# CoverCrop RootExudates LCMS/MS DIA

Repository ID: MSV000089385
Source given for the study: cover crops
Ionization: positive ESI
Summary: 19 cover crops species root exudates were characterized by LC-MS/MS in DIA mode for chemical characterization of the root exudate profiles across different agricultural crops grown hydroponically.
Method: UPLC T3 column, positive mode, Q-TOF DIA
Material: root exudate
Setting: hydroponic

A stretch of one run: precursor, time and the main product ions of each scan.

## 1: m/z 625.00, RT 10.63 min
133.0863 : 100, 211.1117 : 83, 487.3602 : 81, 531.3860 : 71, 443.3331 : 71
619.4380 : 68, 575.4122 : 68, 605.4230 : 59, 292.2637 : 51, 177.1117 : 51
89.0596 : 47, 201.0460 : 47, 279.0941 : 45, 304.2638 : 37

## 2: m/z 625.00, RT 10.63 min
487.3594 : 100, 133.0865 : 99, 211.1120 : 97, 531.3854 : 91, 575.4119 : 90
443.3338 : 89, 619.4381 : 86, 279.0944 : 64, 201.0464 : 60, 292.2631 : 60
304.2644 : 51, 177.1122 : 47, 399.3083 : 46, 89.0602 : 43

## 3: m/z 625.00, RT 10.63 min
211.1117 : 100, 487.3596 : 100, 531.3864 : 98, 575.4119 : 94, 619.4393 : 89
443.3337 : 81, 279.0943 : 81, 133.0870 : 79, 292.2641 : 72, 201.0467 : 72
576.3945 : 57, 304.2638 : 54, 577.3777 : 48, 399.3081 : 46

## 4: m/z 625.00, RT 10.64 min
487.3607 : 100, 211.1117 : 95, 575.4111 : 91, 531.3863 : 90, 619.4384 : 88
443.3338 : 73, 133.0871 : 72, 292.2637 : 71, 279.0934 : 65, 201.0465 : 64
304.2635 : 54, 577.3773 : 48, 533.3457 : 43, 399.3077 : 42

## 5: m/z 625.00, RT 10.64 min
575.4125 : 100, 211.1118 : 99, 487.3599 : 98, 531.3860 : 93, 619.4374 : 93
201.0465 : 83, 279.0936 : 82, 443.3338 : 79, 292.2635 : 77, 133.0875 : 69
304.2629 : 54, 577.3751 : 50, 533.3451 : 48, 399.3080 : 44

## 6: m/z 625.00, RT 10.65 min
575.4108 : 100, 211.1117 : 93, 619.4376 : 91, 531.3855 : 88, 487.3596 : 86
292.2637 : 82, 443.3333 : 80, 201.0468 : 75, 133.0867 : 66, 279.0934 : 63
304.2631 : 60, 533.3477 : 58, 511.3340 : 52, 575.2816 : 44

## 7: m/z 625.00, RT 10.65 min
575.4124 : 100, 619.4379 : 93, 211.1112 : 92, 531.3860 : 91, 292.2635 : 89
487.3598 : 85, 443.3340 : 81, 279.0936 : 78, 201.0467 : 77, 575.2843 : 67
133.0870 : 65, 304.2629 : 60, 533.3463 : 60, 555.3601 : 53

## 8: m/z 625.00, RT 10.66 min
211.1117 : 100, 575.2840 : 96, 575.4120 : 93, 619.4395 : 92, 292.2633 : 91
201.0464 : 84, 531.3858 : 82, 487.3589 : 82, 443.3341 : 80, 279.0938 : 77
304.2639 : 75, 133.0872 : 67, 533.3466 : 64, 473.3438 : 62

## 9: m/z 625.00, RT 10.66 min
575.2838 : 100, 211.1117 : 86, 201.0468 : 76, 292.2635 : 71, 279.0940 : 69
619.4388 : 68, 575.4126 : 66, 487.3596 : 64, 443.3356 : 63, 304.2638 : 62
531.3862 : 60, 473.3446 : 58, 511.3336 : 53, 533.3460 : 53

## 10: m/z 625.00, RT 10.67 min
575.2828 : 100, 211.1124 : 78, 201.0464 : 69, 279.0941 : 67, 292.2640 : 65
473.3445 : 61, 619.4385 : 56, 304.2628 : 52, 531.3871 : 51, 575.4121 : 50
511.3329 : 49, 533.3458 : 49, 443.3323 : 47, 487.3591 : 44

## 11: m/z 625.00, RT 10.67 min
575.2832 : 100, 211.1111 : 65, 292.2632 : 58, 201.0465 : 55, 279.0943 : 53
473.3435 : 51, 304.2640 : 47, 511.3340 : 45, 355.2828 : 45, 533.3463 : 43
619.4384 : 40, 487.3602 : 39, 443.3337 : 38, 575.4100 : 37

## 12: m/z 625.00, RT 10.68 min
575.2829 : 100, 211.1123 : 67, 292.2637 : 53, 201.0462 : 53, 279.0938 : 51
473.3443 : 49, 511.3326 : 46, 355.2815 : 46, 304.2635 : 42, 533.3466 : 41
575.4111 : 35, 619.4363 : 34, 555.3600 : 34, 487.3589 : 33

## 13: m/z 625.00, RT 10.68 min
575.2828 : 100, 211.1116 : 61, 355.2817 : 57, 292.2635 : 55, 201.0463 : 54
473.3447 : 51, 279.0937 : 51, 533.3469 : 47, 511.3322 : 45, 304.2634 : 42
555.3593 : 35, 441.2655 : 33, 563.5023 : 32, 619.4377 : 32

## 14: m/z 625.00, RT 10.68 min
575.2836 : 100, 355.2818 : 68, 211.1113 : 61, 473.3448 : 52, 279.0934 : 52
292.2642 : 50, 201.0464 : 49, 511.3332 : 46, 441.2645 : 44, 533.3459 : 42
304.2632 : 41, 563.5043 : 31, 227.1080 : 29, 619.4377 : 29

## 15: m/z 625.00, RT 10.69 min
575.2829 : 100, 355.2816 : 71, 211.1121 : 60, 201.0464 : 52, 441.2654 : 50
292.2638 : 49, 473.3436 : 45, 279.0935 : 45, 511.3329 : 45, 304.2640 : 43
227.1062 : 35, 533.3468 : 35, 489.3214 : 31, 563.5035 : 28

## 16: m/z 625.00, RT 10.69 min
575.2832 : 100, 355.2817 : 66, 211.1115 : 47, 201.0463 : 43, 227.1066 : 42
292.2639 : 42, 473.3442 : 42, 441.2646 : 41, 511.3339 : 40, 279.0933 : 39
304.2637 : 35, 533.3459 : 32, 489.3221 : 31, 563.5034 : 27

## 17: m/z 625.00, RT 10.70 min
575.2832 : 100, 355.2818 : 65, 227.1065 : 63, 201.0463 : 50, 279.0934 : 48
211.1118 : 47, 292.2629 : 44, 473.3434 : 43, 304.2629 : 37, 511.3332 : 37
489.3209 : 36, 441.2641 : 35, 467.3069 : 32, 533.3463 : 31

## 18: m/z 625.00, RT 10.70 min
575.2829 : 100, 227.1069 : 100, 355.2817 : 68, 211.1114 : 48, 201.0462 : 47
473.3443 : 45, 292.2631 : 44, 279.0930 : 44, 304.2632 : 40, 511.3345 : 38
489.3209 : 36, 399.3077 : 34, 467.3075 : 31, 404.2268 : 31

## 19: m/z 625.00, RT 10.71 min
227.1069 : 100, 575.2835 : 79, 355.2818 : 45, 576.3847 : 37, 279.0935 : 36
473.3435 : 36, 201.0462 : 34, 211.1119 : 33, 292.2634 : 33, 404.2242 : 31
489.3212 : 30, 467.3068 : 29, 304.2637 : 27, 399.3074 : 27

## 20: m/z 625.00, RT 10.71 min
227.1067 : 100, 575.2834 : 64, 576.3841 : 50, 355.2815 : 38, 404.2215 : 28
473.3437 : 28, 467.3075 : 27, 201.0463 : 27, 211.1110 : 27, 279.0934 : 25
292.2627 : 25, 577.3817 : 25, 399.3074 : 24, 489.3199 : 22

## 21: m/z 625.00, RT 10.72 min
227.1066 : 100, 576.3829 : 64, 575.2827 : 49, 577.3830 : 31, 355.2810 : 30
211.1115 : 26, 467.3068 : 26, 404.2223 : 25, 201.0462 : 24, 399.3081 : 24
292.2633 : 23, 473.3432 : 23, 279.0938 : 22, 489.3203 : 21

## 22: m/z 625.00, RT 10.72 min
227.1066 : 100, 576.3837 : 81, 575.2827 : 48, 577.3845 : 38, 467.3073 : 34
355.2814 : 33, 399.3081 : 27, 211.1116 : 24, 489.3202 : 24, 404.2229 : 24
473.3434 : 22, 374.3022 : 21, 292.2639 : 20, 201.0462 : 20

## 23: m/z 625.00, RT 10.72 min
576.3831 : 100, 227.1064 : 91, 575.2820 : 44, 577.3853 : 43, 467.3071 : 36
355.2810 : 31, 399.3080 : 26, 211.1113 : 26, 201.0463 : 24, 489.3195 : 23
279.0931 : 23, 473.3429 : 22, 292.2633 : 21, 304.2627 : 20

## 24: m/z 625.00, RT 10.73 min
576.3835 : 100, 227.1067 : 74, 575.2831 : 44, 577.3853 : 43, 467.3070 : 39
355.2819 : 29, 211.1115 : 29, 399.3078 : 27, 279.0933 : 25, 489.3212 : 24
201.0470 : 23, 292.2632 : 21, 304.2638 : 20, 473.3438 : 19

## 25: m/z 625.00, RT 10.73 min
576.3832 : 100, 227.1065 : 67, 467.3072 : 64, 575.2828 : 47, 577.3843 : 42
211.1113 : 34, 399.3069 : 33, 355.2811 : 33, 467.8094 : 31, 489.3203 : 29
201.0459 : 28, 292.2638 : 27, 374.3030 : 27, 279.0927 : 26

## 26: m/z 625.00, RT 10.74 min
576.3829 : 100, 467.3071 : 97, 227.1066 : 59, 211.1114 : 56, 575.2831 : 52
374.3018 : 48, 399.3067 : 47, 467.8085 : 47, 279.0931 : 44, 201.0465 : 43
489.3197 : 42, 577.3845 : 42, 355.2807 : 40, 443.3329 : 38

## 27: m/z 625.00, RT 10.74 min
467.3074 : 100, 374.3029 : 63, 576.3834 : 55, 211.1115 : 51, 467.8095 : 50
575.2838 : 41, 399.3082 : 39, 489.3210 : 37, 443.3346 : 37, 279.0933 : 35
201.0471 : 35, 292.2634 : 35, 355.2819 : 31, 227.1070 : 31

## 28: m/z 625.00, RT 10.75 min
467.3074 : 100, 374.3021 : 74, 211.1116 : 50, 467.8091 : 47, 489.3211 : 37
279.0935 : 36, 443.3340 : 35, 399.3072 : 35, 201.0464 : 32, 576.3835 : 30
292.2631 : 28, 575.2836 : 28, 357.2399 : 28, 304.2631 : 27

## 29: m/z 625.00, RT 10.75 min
467.3074 : 100, 374.3021 : 77, 467.8086 : 46, 211.1115 : 41, 489.3190 : 31
399.3080 : 30, 201.0460 : 29, 292.2634 : 27, 443.3325 : 27, 279.0932 : 27
357.2394 : 25, 304.2629 : 25, 563.5021 : 21, 575.2848 : 20

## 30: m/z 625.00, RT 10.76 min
467.3074 : 100, 374.3022 : 77, 467.8092 : 51, 211.1115 : 38, 201.0465 : 31
279.0935 : 28, 399.3076 : 26, 443.3332 : 25, 489.3189 : 25, 292.2639 : 25
357.2393 : 20, 304.2627 : 20, 487.3590 : 20, 563.5016 : 19

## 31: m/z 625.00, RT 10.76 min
467.3069 : 100, 374.3026 : 75, 467.8093 : 45, 211.1116 : 33, 201.0462 : 29
279.0936 : 28, 292.2636 : 25, 443.3340 : 24, 399.3078 : 24, 489.3193 : 20
304.2641 : 19, 487.3598 : 18, 563.5016 : 17, 375.3062 : 16

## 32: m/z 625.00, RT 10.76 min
467.3069 : 100, 374.3025 : 69, 467.8093 : 50, 211.1116 : 32, 201.0465 : 29
279.0935 : 27, 443.3337 : 23, 292.2635 : 23, 304.2630 : 19, 399.3072 : 19
489.3199 : 19, 563.5027 : 18, 487.3593 : 17, 468.3103 : 15

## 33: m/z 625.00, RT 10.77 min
467.3069 : 100, 374.3026 : 62, 467.8087 : 48, 211.1119 : 31, 279.0934 : 27
201.0461 : 23, 292.2635 : 22, 443.3335 : 20, 304.2635 : 20, 563.5027 : 18
489.3208 : 18, 487.3589 : 16, 399.3076 : 15, 519.3077 : 15

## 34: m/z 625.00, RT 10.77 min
467.3075 : 100, 374.3027 : 56, 467.8092 : 45, 211.1115 : 31, 279.0933 : 23
201.0461 : 22, 519.3060 : 21, 292.2639 : 21, 374.2116 : 19, 443.3328 : 18
619.3099 : 18, 487.3601 : 17, 304.2631 : 16, 489.3198 : 16

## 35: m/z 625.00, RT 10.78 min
467.3075 : 100, 467.8091 : 48, 374.3027 : 45, 211.1118 : 29, 374.2113 : 27
279.0938 : 26, 519.3047 : 24, 201.0459 : 24, 619.3106 : 23, 292.2640 : 20
304.2632 : 19, 443.3328 : 17, 468.3116 : 15, 563.5027 : 14

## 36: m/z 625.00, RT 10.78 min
467.3070 : 100, 467.8089 : 41, 374.2111 : 37, 211.1115 : 32, 374.3028 : 31
619.3100 : 29, 279.0940 : 26, 201.0461 : 24, 519.3052 : 23, 292.2642 : 19
304.2644 : 17, 443.3350 : 16, 563.5037 : 15, 385.1773 : 14

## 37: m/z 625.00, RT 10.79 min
467.3078 : 100, 467.8087 : 48, 374.2112 : 42, 619.3095 : 40, 211.1117 : 35
279.0945 : 22, 201.0471 : 22, 519.3062 : 21, 374.3034 : 20, 292.2634 : 17
385.1778 : 16, 304.2636 : 16, 563.5037 : 16, 487.3597 : 13

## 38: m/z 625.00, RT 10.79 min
467.3076 : 100, 467.8092 : 49, 619.3093 : 43, 374.2108 : 39, 211.1114 : 37
279.0941 : 22, 201.0462 : 22, 385.1780 : 19, 292.2636 : 17, 304.2629 : 17
563.5027 : 16, 429.2620 : 16, 519.3058 : 14, 468.3110 : 13

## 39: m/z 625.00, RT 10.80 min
467.3069 : 100, 619.3100 : 57, 467.8091 : 49, 211.1116 : 42, 374.2110 : 35
385.1777 : 29, 201.0465 : 27, 279.0935 : 25, 292.2629 : 19, 304.2631 : 17
563.5027 : 17, 429.2620 : 16, 468.3093 : 15, 117.0916 : 14

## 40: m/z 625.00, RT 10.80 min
467.3070 : 100, 619.3098 : 63, 467.8098 : 53, 211.1118 : 42, 385.1774 : 35
201.0466 : 29, 279.0938 : 28, 374.2111 : 26, 256.2642 : 20, 292.2632 : 19
304.2629 : 18, 563.5022 : 17, 468.3098 : 16, 620.3130 : 15

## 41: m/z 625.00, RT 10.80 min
467.3073 : 100, 619.3105 : 73, 467.8090 : 49, 256.2637 : 46, 385.1781 : 45
211.1122 : 43, 201.0466 : 31, 279.0933 : 31, 292.2635 : 21, 304.2635 : 19
620.3146 : 17, 563.5025 : 16, 374.2104 : 16, 517.3699 : 15

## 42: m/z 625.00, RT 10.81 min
256.2635 : 100, 467.3069 : 100, 619.3091 : 93, 385.1783 : 59, 467.8094 : 51
211.1118 : 44, 201.0468 : 29, 279.0940 : 28, 292.2639 : 22, 620.3127 : 21
304.2640 : 19, 563.5026 : 19, 517.3703 : 18, 257.2671 : 18

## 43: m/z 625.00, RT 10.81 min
256.2633 : 100, 619.3086 : 55, 467.3072 : 54, 385.1778 : 41, 467.8094 : 25
211.1116 : 22, 257.2669 : 18, 201.0464 : 16, 279.0938 : 15, 620.3130 : 15
105.0700 : 13, 517.3696 : 12, 292.2641 : 12, 304.2634 : 11

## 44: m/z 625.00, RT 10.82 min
256.2635 : 100, 619.3096 : 39, 467.3069 : 34, 368.4248 : 32, 385.1777 : 29
257.2664 : 17, 467.8091 : 16, 211.1117 : 13, 105.0703 : 12, 279.0926 : 11
620.3134 : 11, 201.0464 : 10, 517.3700 : 8, 353.1721 : 8

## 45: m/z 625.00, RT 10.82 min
256.2636 : 100, 368.4246 : 86, 619.3093 : 30, 385.1779 : 24, 369.4283 : 24
467.3070 : 22, 257.2667 : 18, 105.0700 : 12, 467.8087 : 10, 211.1120 : 10
279.0934 : 8, 201.0463 : 7, 620.3120 : 7, 353.1714 : 7

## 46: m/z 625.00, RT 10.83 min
368.4249 : 100, 256.2637 : 54, 369.4283 : 27, 619.3094 : 15, 385.1781 : 13
467.3075 : 11, 257.2671 : 9, 105.0698 : 8, 467.8093 : 5, 211.1118 : 4
620.3124 : 4, 201.0466 : 4, 353.1721 : 3, 279.0933 : 3

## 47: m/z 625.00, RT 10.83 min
368.4248 : 100, 256.2638 : 30, 369.4283 : 27, 619.3092 : 9, 385.1783 : 8
105.0702 : 7, 467.3071 : 6, 257.2671 : 5

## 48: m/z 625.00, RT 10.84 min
368.4251 : 100, 256.2636 : 21, 369.4274 : 17, 105.0701 : 8, 619.3088 : 8
385.1780 : 7, 467.3079 : 5, 257.2669 : 4

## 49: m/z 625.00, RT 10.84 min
368.4246 : 100, 369.4289 : 20, 256.2632 : 12, 105.0699 : 8, 385.1776 : 6
619.3088 : 6, 370.4312 : 4, 467.3077 : 3

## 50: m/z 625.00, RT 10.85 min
368.4251 : 100, 369.4292 : 21, 105.0701 : 9, 256.2636 : 7, 385.1778 : 6
619.3096 : 5

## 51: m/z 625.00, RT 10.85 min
368.4246 : 100, 369.4292 : 21, 105.0699 : 12, 385.1776 : 6, 619.3095 : 5
622.3373 : 4, 256.2635 : 4, 622.8401 : 3

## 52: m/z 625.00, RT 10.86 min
368.4246 : 100, 369.4280 : 26, 105.0700 : 20, 622.3378 : 10, 385.1777 : 9
619.3098 : 7, 622.8405 : 7, 600.3256 : 5, 600.8269 : 4

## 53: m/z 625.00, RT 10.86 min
368.4243 : 100, 105.0698 : 28, 369.4278 : 26, 622.3378 : 17, 622.8392 : 12
600.3248 : 11, 385.1775 : 10, 619.3096 : 8, 600.8264 : 7, 623.3421 : 5
578.3116 : 5, 133.0859 : 4, 355.2816 : 4, 211.1114 : 3

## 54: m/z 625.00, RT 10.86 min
368.4245 : 100, 105.0699 : 41, 622.3384 : 26, 369.4282 : 26, 600.3248 : 18
622.8400 : 18, 600.8270 : 13, 385.1778 : 13, 619.3103 : 10, 578.3125 : 10
623.3412 : 7, 578.8138 : 6, 133.0862 : 6, 601.3296 : 5

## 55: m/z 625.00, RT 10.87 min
368.4244 : 100, 105.0699 : 56, 622.3379 : 35, 600.3254 : 30, 369.4280 : 26
622.8403 : 25, 600.8272 : 21, 578.3121 : 18, 385.1780 : 17, 578.8140 : 12
619.3104 : 10, 623.3421 : 10, 601.3289 : 8, 556.2979 : 7

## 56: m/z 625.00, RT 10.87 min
368.4245 : 100, 105.0699 : 73, 600.3246 : 41, 622.3381 : 40, 578.3122 : 30
622.8398 : 29, 600.8266 : 28, 369.4280 : 26, 385.1777 : 20, 578.8136 : 19
556.2992 : 15, 399.3069 : 12, 623.3422 : 12, 601.3298 : 11

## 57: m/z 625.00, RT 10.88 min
368.4248 : 100, 105.0700 : 96, 600.3254 : 50, 622.3383 : 43, 578.3131 : 42
600.8272 : 35, 622.8401 : 31, 578.8145 : 28, 369.4283 : 25, 556.2993 : 24
385.1780 : 24, 399.3072 : 19, 556.8019 : 15, 211.1116 : 14

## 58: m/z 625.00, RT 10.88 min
105.0700 : 100, 368.4246 : 85, 600.3251 : 48, 578.3124 : 48, 622.3383 : 42
600.8269 : 32, 556.2993 : 31, 578.8145 : 31, 622.8404 : 30, 385.1778 : 25
399.3076 : 24, 369.4281 : 21, 556.8012 : 20, 196.1329 : 19

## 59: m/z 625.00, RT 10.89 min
105.0700 : 100, 368.4245 : 72, 578.3124 : 44, 600.3249 : 41, 622.3381 : 40
196.1333 : 36, 556.2994 : 34, 600.8269 : 29, 622.8401 : 29, 399.3076 : 28
578.8138 : 27, 385.1779 : 24, 211.1114 : 24, 443.3335 : 21

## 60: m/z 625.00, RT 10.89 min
105.0699 : 100, 196.1331 : 80, 368.4245 : 65, 622.3382 : 44, 600.3250 : 40
214.1436 : 40, 578.3121 : 39, 211.1114 : 34, 556.2990 : 32, 622.8396 : 31
443.3331 : 28, 600.8270 : 27, 399.3067 : 27, 578.8140 : 25

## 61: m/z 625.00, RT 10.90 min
196.1331 : 100, 105.0700 : 63, 214.1438 : 49, 368.4245 : 34, 211.1115 : 31
622.3381 : 29, 527.3318 : 26, 600.3254 : 26, 443.3336 : 22, 622.8403 : 21
578.3123 : 21, 399.3072 : 18, 600.8273 : 18, 556.2990 : 17

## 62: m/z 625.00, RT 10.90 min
196.1331 : 100, 214.1436 : 48, 105.0700 : 32, 527.3321 : 26, 211.1116 : 23
622.3383 : 17, 368.4247 : 17, 600.3252 : 15, 443.3332 : 15, 197.1363 : 13
622.8403 : 12, 578.3123 : 12, 427.2800 : 12, 600.8271 : 11

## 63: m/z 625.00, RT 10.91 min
196.1332 : 100, 214.1436 : 52, 527.3315 : 29, 105.0700 : 20, 211.1117 : 19
197.1363 : 14, 427.2795 : 12, 600.3249 : 11, 622.3385 : 11, 443.3339 : 11
368.4249 : 11, 578.3121 : 9, 600.8273 : 8, 528.3347 : 8

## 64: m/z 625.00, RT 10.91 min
196.1332 : 100, 214.1436 : 60, 527.3313 : 33, 211.1117 : 17, 105.0700 : 16
427.2794 : 15, 197.1364 : 11, 528.3347 : 9, 600.3246 : 9, 443.3336 : 9
368.4243 : 8, 578.3129 : 8, 622.3380 : 8, 215.1468 : 7

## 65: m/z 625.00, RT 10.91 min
196.1332 : 100, 214.1439 : 47, 527.3319 : 25, 427.2798 : 12, 211.1118 : 11
197.1367 : 10, 105.0701 : 9, 528.3354 : 7, 215.1472 : 6, 186.1488 : 5
600.3254 : 5, 314.1959 : 5, 443.3338 : 5, 578.3124 : 5

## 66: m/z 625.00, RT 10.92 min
196.1328 : 100, 214.1439 : 48, 527.3319 : 26, 427.2798 : 11, 197.1367 : 10
211.1116 : 8, 105.0700 : 7, 528.3354 : 7, 215.1474 : 6, 186.1491 : 6
314.1959 : 5, 443.3340 : 5, 578.3124 : 5, 600.3253 : 4

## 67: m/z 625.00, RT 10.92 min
196.1334 : 100, 214.1440 : 45, 527.3322 : 26, 427.2798 : 11, 197.1371 : 10
528.3356 : 7, 211.1120 : 6, 215.1470 : 6, 105.0700 : 5, 186.1489 : 5
314.1959 : 5, 443.3338 : 4, 578.3120 : 3, 556.2997 : 3

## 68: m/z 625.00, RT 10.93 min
196.1336 : 100, 214.1440 : 47, 527.3320 : 25, 427.2800 : 12, 197.1368 : 9
528.3357 : 7, 215.1472 : 6, 314.1959 : 5, 186.1489 : 5, 105.0701 : 5
443.3339 : 4, 211.1117 : 4, 399.3042 : 3, 487.3602 : 3

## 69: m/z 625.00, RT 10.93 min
196.1332 : 100, 214.1439 : 42, 527.3322 : 23, 427.2801 : 10, 197.1364 : 8
528.3355 : 6, 215.1472 : 5, 186.1490 : 5, 314.1954 : 5, 443.3344 : 4
105.0699 : 4, 399.3038 : 4

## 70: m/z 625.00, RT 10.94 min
196.1333 : 100, 214.1438 : 40, 527.3319 : 22, 427.2801 : 10, 197.1374 : 8
528.3349 : 6, 443.3337 : 5, 186.1491 : 5, 215.1472 : 5, 314.1960 : 5
399.3048 : 4, 487.3598 : 3

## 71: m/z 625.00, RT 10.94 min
196.1334 : 100, 214.1437 : 51, 527.3319 : 29, 197.1362 : 13, 427.2797 : 13
443.3339 : 9, 528.3350 : 7, 215.1469 : 6, 399.3056 : 6, 485.1120 : 6
314.1955 : 6, 186.1485 : 5, 487.3593 : 5, 385.1779 : 5

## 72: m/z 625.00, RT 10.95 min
196.1333 : 100, 214.1438 : 50, 527.3321 : 28, 443.3339 : 14, 197.1363 : 13
427.2805 : 12, 485.1124 : 11, 399.3069 : 8, 487.3602 : 8, 528.3350 : 7
215.1471 : 6, 385.1785 : 6, 186.1489 : 6, 368.4248 : 5

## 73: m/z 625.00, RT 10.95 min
196.1332 : 100, 214.1436 : 48, 527.3319 : 27, 443.3334 : 19, 485.1119 : 18
197.1364 : 12, 487.3599 : 12, 427.2798 : 12, 399.3064 : 10, 385.1783 : 8
528.3353 : 7, 486.1129 : 7, 368.4253 : 7, 531.3865 : 7

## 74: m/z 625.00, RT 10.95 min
196.1330 : 100, 214.1436 : 49, 443.3333 : 28, 485.1119 : 28, 527.3314 : 26
487.3595 : 18, 399.3065 : 14, 197.1360 : 12, 427.2799 : 12, 486.1129 : 11
531.3858 : 11, 385.1778 : 11, 133.0860 : 10, 368.4248 : 9

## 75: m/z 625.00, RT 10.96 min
196.1331 : 100, 214.1440 : 50, 485.1118 : 47, 443.3334 : 43, 487.3598 : 30
527.3317 : 27, 486.1131 : 19, 399.3071 : 18, 385.1783 : 17, 531.3856 : 17
133.0860 : 14, 368.4242 : 14, 575.4120 : 12, 197.1364 : 12

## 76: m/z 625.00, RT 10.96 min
196.1334 : 100, 485.1125 : 71, 443.3336 : 61, 214.1440 : 48, 487.3600 : 43
486.1129 : 29, 531.3864 : 28, 527.3320 : 25, 399.3074 : 24, 385.1783 : 24
575.4125 : 21, 133.0863 : 20, 368.4248 : 20, 487.1103 : 18

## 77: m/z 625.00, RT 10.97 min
485.1116 : 100, 196.1334 : 96, 443.3332 : 80, 487.3596 : 62, 214.1437 : 48
531.3859 : 42, 486.1133 : 41, 385.1775 : 35, 575.4124 : 31, 399.3076 : 29
133.0860 : 29, 368.4251 : 26, 527.3324 : 26, 487.1105 : 26

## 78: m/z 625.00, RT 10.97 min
485.1123 : 100, 443.3338 : 80, 196.1332 : 69, 487.3599 : 64, 531.3864 : 43
486.1129 : 40, 385.1783 : 39, 214.1438 : 33, 575.4114 : 33, 133.0863 : 29
368.4246 : 27, 487.1110 : 26, 399.3074 : 26, 619.4382 : 25

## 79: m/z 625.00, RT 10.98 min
485.1120 : 100, 443.3334 : 82, 487.3596 : 72, 196.1332 : 53, 531.3857 : 48
385.1779 : 43, 486.1126 : 39, 575.4123 : 37, 211.1115 : 35, 133.0863 : 31
368.4244 : 30, 619.4387 : 28, 399.3082 : 27, 487.1112 : 26

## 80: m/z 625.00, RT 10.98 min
485.1120 : 100, 443.3339 : 92, 487.3597 : 84, 531.3859 : 60, 385.1777 : 58
211.1117 : 56, 196.1333 : 50, 575.4113 : 45, 486.1128 : 40, 368.4250 : 38
399.3078 : 37, 619.4387 : 35, 133.0862 : 35, 201.0464 : 29

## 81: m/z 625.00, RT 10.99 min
443.3336 : 100, 485.1125 : 90, 487.3596 : 90, 211.1118 : 82, 385.1783 : 76
531.3858 : 65, 575.4120 : 51, 589.2924 : 48, 532.3410 : 48, 368.4250 : 45
196.1330 : 44, 399.3081 : 40, 619.4373 : 38, 279.0934 : 37

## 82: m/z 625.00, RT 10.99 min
211.1121 : 100, 443.3341 : 100, 487.3601 : 88, 532.3405 : 83, 385.1779 : 77
531.3867 : 72, 589.2923 : 64, 485.1123 : 59, 575.4122 : 54, 534.3547 : 48
368.4254 : 46, 196.1333 : 43, 399.3071 : 42, 279.0936 : 42

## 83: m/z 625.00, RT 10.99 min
532.3390 : 100, 211.1116 : 95, 443.3337 : 80, 534.3535 : 79, 385.1775 : 78
487.3593 : 71, 589.2916 : 62, 531.3855 : 56, 279.0938 : 44, 201.0467 : 44
575.4106 : 44, 368.4244 : 39, 399.3077 : 37, 133.0865 : 34

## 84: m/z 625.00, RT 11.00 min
532.3402 : 100, 534.3541 : 92, 211.1115 : 77, 385.1777 : 64, 443.3333 : 61
487.3589 : 52, 589.2917 : 49, 531.3851 : 39, 279.0938 : 37, 201.0466 : 37
368.4242 : 33, 533.3428 : 30, 399.3074 : 30, 575.4106 : 29

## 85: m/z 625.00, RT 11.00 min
534.3540 : 100, 532.3398 : 79, 211.1116 : 54, 385.1779 : 49, 443.3335 : 41
487.3594 : 38, 535.3573 : 32, 201.0464 : 31, 589.2925 : 30, 279.0938 : 30
310.1807 : 25, 531.3858 : 25, 533.3422 : 25, 399.3071 : 24

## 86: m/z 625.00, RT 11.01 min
534.3542 : 100, 532.3393 : 58, 385.1782 : 43, 211.1118 : 40, 443.3336 : 33
535.3568 : 30, 487.3598 : 26, 201.0468 : 23, 279.0934 : 22, 368.4254 : 20
310.1803 : 20, 562.3694 : 19, 399.3068 : 18, 533.3429 : 18

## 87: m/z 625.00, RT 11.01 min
534.3541 : 100, 532.3389 : 55, 385.1775 : 39, 211.1119 : 34, 443.3338 : 31
535.3575 : 30, 487.3599 : 23, 201.0466 : 23, 279.0939 : 22, 355.2818 : 21
562.3668 : 19, 399.3084 : 18, 533.3441 : 18, 368.4246 : 18

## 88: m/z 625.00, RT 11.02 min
534.3541 : 100, 532.3394 : 63, 385.1780 : 45, 211.1113 : 33, 535.3579 : 32
443.3336 : 32, 355.2813 : 27, 487.3592 : 25, 201.0471 : 24, 279.0937 : 24
399.3077 : 21, 533.3428 : 20, 540.3544 : 20, 562.3677 : 19

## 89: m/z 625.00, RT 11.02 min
532.3401 : 100, 534.3542 : 98, 385.1782 : 57, 443.3334 : 41, 211.1114 : 38
355.2819 : 35, 399.3082 : 32, 533.3429 : 32, 279.0943 : 31, 201.0463 : 31
540.3541 : 29, 535.3571 : 29, 487.3591 : 28, 562.3682 : 27

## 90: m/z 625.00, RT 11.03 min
532.3392 : 100, 534.3538 : 57, 385.1783 : 47, 533.3427 : 33, 443.3332 : 33
211.1111 : 31, 399.3073 : 29, 279.0938 : 28, 540.3538 : 28, 201.0460 : 26
355.2810 : 26, 487.3595 : 25, 562.3681 : 23, 368.4249 : 18

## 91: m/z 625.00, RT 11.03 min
532.3392 : 100, 385.1777 : 36, 256.2640 : 35, 399.3076 : 32, 443.3342 : 32
533.3428 : 31, 534.3525 : 30, 211.1113 : 25, 279.0935 : 22, 540.3546 : 22
201.0467 : 21, 487.3598 : 20, 355.2816 : 19, 562.3674 : 18
